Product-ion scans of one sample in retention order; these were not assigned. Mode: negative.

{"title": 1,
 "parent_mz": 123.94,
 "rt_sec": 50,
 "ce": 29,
 "mz": [61.62,78.95,79.66,103.70,104.91,123.87],
 "intensity": [100,12,63,4,5,13]}

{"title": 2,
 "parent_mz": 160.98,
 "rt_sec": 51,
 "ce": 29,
 "mz": [72.89,88.84,100.92,112.88,116.63,130.85,132.85,142.89],
 "intensity": [3,3,3,6,100,8,4,3]}

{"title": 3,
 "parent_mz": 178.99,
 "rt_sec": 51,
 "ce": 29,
 "mz": [86.82,88.73,100.97,106.63,112.75,118.86,130.86,134.88,142.89,148.75,158.89,160.85],
 "intensity": [5,22,4,4,6,20,8,100,37,6,2,50]}

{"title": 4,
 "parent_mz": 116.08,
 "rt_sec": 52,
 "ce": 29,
 "mz": [115.08,115.86],
 "intensity": [21,100]}

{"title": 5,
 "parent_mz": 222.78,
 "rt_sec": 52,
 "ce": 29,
 "mz": [121.84,159.90,178.13,178.88,186.09,199.96,204.32,205.02,208.72,222.80],
 "intensity": [3,3,19,100,6,3,2,9,9,19]}

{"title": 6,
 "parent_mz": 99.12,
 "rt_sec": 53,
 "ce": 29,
 "mz": [54.69,98.73],
 "intensity": [3,100]}

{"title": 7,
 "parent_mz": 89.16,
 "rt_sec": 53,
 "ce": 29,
 "mz": [58.65,70.83,74.90],
 "intensity": [73,100,7]}

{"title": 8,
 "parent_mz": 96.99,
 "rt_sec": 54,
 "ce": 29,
 "mz": [52.77,96.67],
 "intensity": [1,100]}

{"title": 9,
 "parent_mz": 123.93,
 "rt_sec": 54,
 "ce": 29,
 "mz": [61.67,78.64,79.65,103.75,104.71,123.79],
 "intensity": [100,4,86,7,5,15]}

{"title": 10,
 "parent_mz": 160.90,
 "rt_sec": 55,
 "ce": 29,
 "mz": [72.77,82.81,88.93,96.72,100.78,112.80,116.70,131.01,132.79,142.87,160.96],
 "intensity": [4,2,6,3,5,7,100,12,8,5,3]}

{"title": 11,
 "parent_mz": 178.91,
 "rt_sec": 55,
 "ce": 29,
 "mz": [86.72,88.83,100.80,106.62,112.85,118.88,130.96,134.80,142.75,148.83,160.89],
 "intensity": [5,20,4,5,5,16,6,100,31,5,45]}

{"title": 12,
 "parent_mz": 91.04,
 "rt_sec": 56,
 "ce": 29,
 "mz": [70.95,75.91,89.20,90.85],
 "intensity": [1,1,2,100]}

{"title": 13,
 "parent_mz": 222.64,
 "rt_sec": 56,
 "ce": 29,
 "mz": [176.63,178.18,178.78,185.91,199.83,204.79,208.84,209.85,210.88,222.71],
 "intensity": [2,22,100,4,11,19,16,2,5,23]}

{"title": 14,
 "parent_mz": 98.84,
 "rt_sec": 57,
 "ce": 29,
 "mz": [54.76,98.64],
 "intensity": [4,100]}

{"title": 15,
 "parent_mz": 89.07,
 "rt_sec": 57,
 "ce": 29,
 "mz": [58.84,70.83,74.91,88.83],
 "intensity": [1,1,1,100]}

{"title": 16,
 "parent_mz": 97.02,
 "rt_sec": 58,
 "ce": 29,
 "mz": [52.75,96.78],
 "intensity": [2,100]}

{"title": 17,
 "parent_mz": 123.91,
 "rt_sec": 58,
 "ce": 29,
 "mz": [61.71,79.61,91.90,103.73,104.80,123.84],
 "intensity": [100,79,2,5,11,23]}

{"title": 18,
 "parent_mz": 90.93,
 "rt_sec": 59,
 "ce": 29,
 "mz": [61.90,90.72],
 "intensity": [1,100]}

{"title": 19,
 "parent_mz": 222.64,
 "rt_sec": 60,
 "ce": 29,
 "mz": [70.74,100.84,112.79,142.97,158.92,160.85,162.92,178.67,180.98,199.94,204.99,205.96,209.03,223.01],
 "intensity": [2,16,6,2,6,100,48,74,73,7,7,2,11,14]}

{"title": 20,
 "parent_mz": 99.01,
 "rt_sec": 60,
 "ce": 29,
 "mz": [54.69,98.69],
 "intensity": [4,100]}

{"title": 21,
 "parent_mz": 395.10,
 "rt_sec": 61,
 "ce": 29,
 "mz": [152.80,153.89,240.92,241.96,303.99,315.13,351.01,352.13,376.94,378.20],
 "intensity": [74,5,83,6,5,3,100,11,5,3]}

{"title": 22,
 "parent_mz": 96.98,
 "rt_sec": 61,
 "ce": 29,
 "mz": [52.81,96.73],
 "intensity": [3,100]}

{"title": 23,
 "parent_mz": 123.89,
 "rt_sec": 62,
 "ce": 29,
 "mz": [59.87,61.63,79.60,103.75,104.84,105.59,123.78],
 "intensity": [3,100,86,6,11,2,20]}

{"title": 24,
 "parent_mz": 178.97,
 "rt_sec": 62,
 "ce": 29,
 "mz": [86.68,88.78,90.85,100.89,106.62,112.88,118.93,130.78,134.77,142.77,148.84,160.94],
 "intensity": [3,17,2,2,3,5,15,6,100,24,4,36]}

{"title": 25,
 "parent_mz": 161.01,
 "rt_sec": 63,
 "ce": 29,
 "mz": [58.62,70.80,72.83,82.74,84.80,86.85,88.84,96.76,98.80,100.86,112.93,114.92,116.73,130.85,132.89,142.86,160.96],
 "intensity": [2,3,6,3,3,3,8,6,3,10,9,3,100,18,11,8,4]}

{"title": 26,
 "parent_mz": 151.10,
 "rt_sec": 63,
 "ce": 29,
 "mz": [99.87,150.92],
 "intensity": [2,100]}

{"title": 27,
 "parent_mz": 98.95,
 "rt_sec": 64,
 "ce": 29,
 "mz": [54.73,98.63],
 "intensity": [4,100]}

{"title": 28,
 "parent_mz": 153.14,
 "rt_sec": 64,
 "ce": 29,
 "mz": [50.78,51.80,99.80,100.82,107.89,108.88,132.88,133.89,135.92,152.95],
 "intensity": [24,52,12,13,1,3,5,2,1,100]}

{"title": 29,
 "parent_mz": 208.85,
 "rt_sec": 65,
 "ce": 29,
 "mz": [164.82,189.97,190.84,208.82],
 "intensity": [3,2,100,79]}

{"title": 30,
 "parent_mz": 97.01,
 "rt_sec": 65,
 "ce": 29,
 "mz": [52.74,93.03,96.73],
 "intensity": [2,1,100]}

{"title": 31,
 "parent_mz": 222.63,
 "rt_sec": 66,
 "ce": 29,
 "mz": [142.54,146.75,160.90,162.78,176.03,176.95,178.11,178.81,181.01,183.87,185.91,191.07,194.99,203.88,204.86,209.00,209.88,222.96],
 "intensity": [2,2,6,3,2,4,18,100,7,2,5,3,3,7,11,10,2,19]}

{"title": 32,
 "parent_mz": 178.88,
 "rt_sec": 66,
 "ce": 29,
 "mz": [86.84,88.66,106.78,112.74,116.88,118.88,130.88,134.81,142.99,148.71,160.89,179.01],
 "intensity": [4,19,4,5,2,19,9,100,30,5,41,2]}

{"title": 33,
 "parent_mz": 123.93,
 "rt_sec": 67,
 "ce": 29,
 "mz": [59.78,61.70,79.53,104.10,104.90,105.94,123.84],
 "intensity": [3,100,86,6,9,3,22]}

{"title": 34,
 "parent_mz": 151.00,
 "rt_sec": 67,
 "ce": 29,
 "mz": [88.72,99.16,100.00,100.98,104.90,106.73,107.78,112.84,118.78,121.91,122.82,130.83,131.98,132.96,135.93,150.85],
 "intensity": [4,3,16,2,1,1,2,1,2,6,2,2,4,10,2,100]}

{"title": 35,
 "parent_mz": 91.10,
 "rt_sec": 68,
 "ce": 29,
 "mz": [70.96,71.98,90.78],
 "intensity": [1,1,100]}

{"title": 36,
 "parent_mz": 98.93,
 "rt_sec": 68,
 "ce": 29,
 "mz": [54.75],
 "intensity": [100]}

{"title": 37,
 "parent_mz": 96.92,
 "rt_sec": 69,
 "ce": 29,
 "mz": [52.78,96.71],
 "intensity": [3,100]}

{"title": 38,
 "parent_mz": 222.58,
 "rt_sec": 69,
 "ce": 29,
 "mz": [178.66,194.02,199.87,204.88,209.20,222.85],
 "intensity": [100,3,3,6,5,17]}

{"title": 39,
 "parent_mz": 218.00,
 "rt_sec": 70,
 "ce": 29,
 "mz": [120.74],
 "intensity": [100]}

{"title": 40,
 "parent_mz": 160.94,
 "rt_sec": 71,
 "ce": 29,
 "mz": [58.77,70.78,72.83,84.77,86.80,88.82,96.83,98.80,100.89,112.88,114.91,116.82,129.86,130.93,132.82,142.86,160.85],
 "intensity": [5,5,8,5,4,10,9,15,10,14,7,100,4,27,21,16,24]}

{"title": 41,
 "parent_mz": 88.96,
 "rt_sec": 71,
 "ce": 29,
 "mz": [74.93,88.81],
 "intensity": [1,100]}

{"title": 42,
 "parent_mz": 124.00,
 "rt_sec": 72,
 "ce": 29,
 "mz": [59.58,61.66,79.60,91.98,103.78,104.84,123.77],
 "intensity": [3,100,88,4,4,8,25]}

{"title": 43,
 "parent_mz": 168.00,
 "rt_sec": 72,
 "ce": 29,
 "mz": [123.77,147.87,148.90],
 "intensity": [100,72,2]}

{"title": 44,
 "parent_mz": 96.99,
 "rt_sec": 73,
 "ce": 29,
 "mz": [52.75,96.71],
 "intensity": [3,100]}

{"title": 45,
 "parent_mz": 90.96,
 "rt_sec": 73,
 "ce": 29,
 "mz": [89.85,90.66],
 "intensity": [12,100]}

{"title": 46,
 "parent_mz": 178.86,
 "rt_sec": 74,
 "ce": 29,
 "mz": [86.83,88.74,92.83,106.76,112.84,118.87,130.94,134.84,136.01,142.96,148.83,158.97,160.81,162.91],
 "intensity": [3,22,3,4,6,22,9,100,3,34,6,2,50,34]}

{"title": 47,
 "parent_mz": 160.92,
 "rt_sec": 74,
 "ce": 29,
 "mz": [58.81,70.74,72.81,82.81,84.87,86.90,88.86,96.80,98.75,100.86,112.73,114.87,116.65,130.76,132.78,142.85,160.83],
 "intensity": [3,3,8,3,3,2,8,8,4,18,15,5,100,28,17,12,11]}

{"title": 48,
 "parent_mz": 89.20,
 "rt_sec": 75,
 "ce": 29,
 "mz": [70.79],
 "intensity": [100]}

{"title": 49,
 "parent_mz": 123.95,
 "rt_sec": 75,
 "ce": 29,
 "mz": [59.87,61.78,78.48,79.65,91.85,103.78,104.89,105.96,123.89],
 "intensity": [2,100,3,70,2,2,10,3,28]}

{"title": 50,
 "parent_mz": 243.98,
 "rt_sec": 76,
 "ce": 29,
 "mz": [79.76,80.85,95.81,117.88,118.91,162.03,163.89,165.02,181.85,197.98,225.84,227.00],
 "intensity": [2,3,52,63,6,6,62,4,6,10,100,11]}

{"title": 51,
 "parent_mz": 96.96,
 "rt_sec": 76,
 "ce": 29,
 "mz": [52.76,96.74],
 "intensity": [3,100]}

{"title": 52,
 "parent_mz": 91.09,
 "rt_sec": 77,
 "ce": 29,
 "mz": [59.05,76.91,90.73],
 "intensity": [1,1,100]}

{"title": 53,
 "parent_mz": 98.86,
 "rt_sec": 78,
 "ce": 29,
 "mz": [54.79,98.68],
 "intensity": [4,100]}

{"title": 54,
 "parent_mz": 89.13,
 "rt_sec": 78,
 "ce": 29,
 "mz": [87.89,88.79],
 "intensity": [19,100]}

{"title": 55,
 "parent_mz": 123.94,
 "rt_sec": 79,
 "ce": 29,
 "mz": [61.55,78.52,79.17,79.79,91.89,103.78,104.83,123.82],
 "intensity": [100,2,25,40,3,4,15,28]}

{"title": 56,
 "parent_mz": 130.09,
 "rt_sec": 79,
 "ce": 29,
 "mz": [84.85,85.89,129.99],
 "intensity": [2,1,100]}

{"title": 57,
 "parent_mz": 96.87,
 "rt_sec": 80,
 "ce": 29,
 "mz": [52.75,96.69],
 "intensity": [2,100]}

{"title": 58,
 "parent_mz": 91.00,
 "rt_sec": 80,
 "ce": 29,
 "mz": [70.89,90.78],
 "intensity": [1,100]}

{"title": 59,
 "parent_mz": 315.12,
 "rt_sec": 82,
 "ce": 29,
 "mz": [107.80,108.90,150.99,152.05,152.87,153.93,162.91,164.95,178.95,181.01,194.88,206.97,225.06],
 "intensity": [5,8,8,39,100,8,8,16,2,3,4,4,9]}

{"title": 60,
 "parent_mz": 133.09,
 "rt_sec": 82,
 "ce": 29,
 "mz": [132.97],
 "intensity": [100]}

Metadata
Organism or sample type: Nicotiana tabacum
Preparation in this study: Lyophilized leaf (6 mg) extracted in methanol with recovery standards on a MicroLab STAR system; split for LC and GC. LC-MS on Thermo LTQ in positive and negative ion modes.
Method: LC-MS negative ion mode, Thermo LTQ
Material: leaf
Strain: White Burley
Project: M-CMV infected Nicotiana tabacum
